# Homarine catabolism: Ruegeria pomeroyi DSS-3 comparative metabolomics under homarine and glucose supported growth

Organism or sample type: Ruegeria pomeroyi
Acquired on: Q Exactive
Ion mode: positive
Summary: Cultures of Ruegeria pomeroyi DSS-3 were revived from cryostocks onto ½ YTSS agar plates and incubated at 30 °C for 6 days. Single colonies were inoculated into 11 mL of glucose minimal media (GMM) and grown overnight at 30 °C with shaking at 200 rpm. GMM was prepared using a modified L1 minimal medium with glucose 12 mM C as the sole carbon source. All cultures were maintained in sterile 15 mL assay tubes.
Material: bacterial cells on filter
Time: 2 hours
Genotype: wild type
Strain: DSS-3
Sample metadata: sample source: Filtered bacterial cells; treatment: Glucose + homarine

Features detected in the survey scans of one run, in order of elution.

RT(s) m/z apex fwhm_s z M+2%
717 232.019 9.1e4 10 - -
717 532.166 7.0e4 12 - -
717 178.071 3.1e4 7 - -
717 321.093 2.4e4 7 - -
717 487.198 2.3e4 8 - -
717 129.139 1.7e4 30 - -
718 194.118 9.2e4 137 - -
718 116.035 6.5e4 15 - -
718 307.096 3.4e4 8 - -
718 157.061 3.3e4 9 - -
718 252.144 2.9e4 62 - -
718 302.085 2.6e4 12 - -
718 387.039 2.1e4 5 - -
718 526.149 1.9e4 10 - -
719 212.022 9.9e4 14 - -
719 74.024 8.3e4 15 - -
719 138.055 2.6e4 19 - -
719 316.114 2.2e4 11 - -
720 333.028 4.4e4 9 - -
720 193.983 3.9e4 18 - -
720 347.044 3.1e4 12 - -
720 136.049 2.2e4 13 - -
720 375.038 1.6e4 18 - -
721 199.991 4.0e4 15 - -
721 236.072 3.9e4 113 - -
721 258.109 3.3e4 13 - -
721 122.027 2.6e4 66 - -
721 164.056 2.5e4 14 - -
721 355.011 1.9e4 12 - -
721 167.154 1.8e4 56 - -
721 305.029 1.6e4 6 - -
721 429.952 1.5e4 11 - -
722 135.048 8.5e4 15 - -
722 207.999 1.8e4 19 - -
723 112.062 4.7e4 16 - -
723 170.042 4.4e4 23 - -
723 85.077 4.3e4 35 - -
723 560.079 3.0e4 15 - -
723 156.027 2.8e4 14 - -
723 256.227 1.8e4 16 - -
723 245.079 1.6e4 46 - -
723 137.082 1.5e4 29 - -
724 113.071 5.8e4 28 - -
724 250.178 3.9e4 62 - -
724 112.087 3.6e4 125 - -
725 254.045 2.2e4 16 - -
725 259.093 2.1e4 12 - -
725 268.061 1.5e4 12 - -
726 198.038 3.2e4 16 - -
726 93.045 1.9e4 35 - -
727 314.075 3.6e4 12 - -
727 179.035 3.2e4 32 - -
727 335.064 2.1e4 16 - -
727 80.949 1.8e4 24 - -
727 128.082 1.8e4 24 - -
727 181.033 1.5e4 22 - -
728 198.085 1.2e5 12 - -
728 130.086 4.5e4 16 - -
728 249.046 2.7e4 11 - -
728 214.059 1.7e4 7 - -
728 360.324 1.7e4 80 - -
728 136.087 1.6e4 18 - -
729 227.064 1.3e5 11 - -
729 98.985 1.0e5 12 - -
729 173.021 9.8e4 12 - -
729 306.130 9.4e4 13 1 -
729 195.003 7.3e4 11 - -
729 316.189 7.0e4 109 - -
729 272.980 6.7e4 13 - -
729 250.092 6.1e4 11 - -
729 294.962 5.4e4 10 - -
729 216.985 4.5e4 13 - -
729 320.083 4.2e4 11 - -
729 310.113 4.1e4 14 - -
729 140.011 4.0e4 15 - -
729 328.112 3.8e4 10 - -
729 250.998 3.8e4 12 - -
729 354.097 2.6e4 9 - -
729 350.958 2.1e4 12 - -
729 187.072 1.7e4 11 - -
730 478.865 2.4e4 40 - -
730 368.883 1.6e4 30 - -
731 474.894 2.7e4 39 - -
732 193.095 2.8e4 62 - -
733 352.909 4.0e4 30 - -
733 396.916 3.4e4 32 - -
733 238.075 3.0e4 13 - -
733 218.150 3.0e4 15 - -
733 273.119 2.2e4 15 - -
733 552.871 2.1e4 19 - -
734 167.023 1.8e5 10 - -
734 189.005 5.3e4 11 - -
734 276.167 3.7e4 14 - -
734 243.059 2.8e4 13 - -
734 154.053 2.6e4 12 - -
734 360.150 2.3e4 25 - -
734 248.161 2.0e4 26 - -
734 182.997 1.7e4 10 - -
734 162.998 4.6e4 10 - -
735 261.121 8.8e4 54 - -
735 391.961 2.3e4 23 - -
737 246.156 2.9e4 15 - -
738 216.995 2.0e5 11 - -
738 172.024 2.6e4 13 - -
738 744.217 1.8e4 15 - -
739 365.106 1.2e5 37 1 -
739 127.025 9.9e4 11 - -
739 195.013 8.7e4 11 - -
739 325.043 7.1e4 13 1 -
739 190.057 4.4e4 7 - -
739 232.969 3.6e4 10 - -
739 384.998 3.0e4 9 - -
739 347.025 3.0e4 13 - -
739 214.057 2.5e4 6 - -
739 277.097 2.4e4 54 - -
739 170.012 2.1e4 11 - -
739 154.086 1.8e4 63 - -
740 258.021 2.7e4 9 - -
740 238.977 2.2e4 11 - -
741 247.048 1.8e4 53 - -
741 276.108 1.6e4 15 - -
742 267.029 3.3e4 10 - -
742 215.988 1.6e4 14 - -
743 235.093 7.0e4 13 - -
743 206.967 6.0e4 11 - -
743 212.975 5.4e4 13 - -
743 232.019 3.1e4 10 - -
743 268.970 2.2e4 12 - -
743 274.932 2.0e4 32 - -
744 358.996 4.6e4 8 - -
744 257.075 1.6e4 12 - -
745 187.021 2.3e4 9 - -
747 315.086 1.6e4 10 - -
747 130.061 1.6e4 92 - -
748 315.095 3.9e4 11 - -
748 259.129 3.3e4 10 - -
748 355.117 3.2e4 11 - -
748 377.099 2.2e4 10 - -
748 337.077 1.5e4 10 - -
749 321.103 1.3e5 10 1 -
749 105.043 1.0e5 15 - -
749 343.085 3.1e4 8 - -
749 195.122 2.1e4 65 - -
749 292.114 1.7e4 9 - -
750 125.082 3.5e4 160 - -
753 156.991 6.1e4 4 - -
753 87.092 3.5e4 4 - -
753 141.074 1.8e4 45 - -
755 86.061 1.2e5 9 - -
755 180.087 2.2e4 13 - -
755 262.104 2.0e4 12 - -
755 293.084 1.9e4 11 - -
759 61.041 1.7e5 6 - -
759 263.124 2.9e4 16 - -
759 477.104 1.6e4 17 - -
760 731.303 9.4e4 9 - -
760 461.129 7.2e4 15 - -
760 483.110 3.1e4 16 - -
760 726.347 2.5e4 8 - -
760 730.299 2.2e4 10 - -
760 435.105 2.2e4 16 - -
762 97.992 1.5e5 67 - -
762 141.001 6.6e4 30 - -
762 588.234 4.0e4 13 - -
762 434.138 3.6e4 13 - -
762 392.116 2.6e4 12 - -
762 242.223 1.7e4 87 - -
762 546.181 1.6e4 14 - -
762 393.120 1.8e5 13 - -
762 60.058 1.5e5 11 - -
762 250.094 5.6e4 19 - -
762 375.139 2.2e4 13 - -
762 143.154 1.9e4 90 - -
762 374.195 1.8e4 8 - -
762 192.175 1.6e4 55 - -
762 337.153 1.6e4 12 - -
763 86.061 1.2e5 83 - -
763 399.129 1.0e5 5 - -
763 371.187 9.2e4 12 - -
763 379.150 5.4e4 14 - -
763 262.075 3.0e4 15 - -
763 298.097 2.4e4 21 - -
763 401.152 1.8e4 26 - -
763 455.123 1.6e4 12 - -
764 219.098 3.2e4 10 - -
764 433.103 1.8e4 15 - -
764 320.079 1.7e4 27 - -
764 415.101 1.7e4 12 - -
765 332.162 1.6e4 86 - -
766 112.051 5.0e4 100 - -
766 291.119 2.8e4 11 - -
766 304.162 2.6e4 28 - -
768 138.091 6.7e4 9 - -
768 346.041 3.2e4 12 - -
768 533.150 1.9e4 9 - -
769 324.059 7.3e4 13 1 -
769 93.041 2.8e4 19 - -
770 97.992 1.6e5 32 - -
771 450.019 4.1e4 19 - -
771 472.001 1.9e4 28 - -
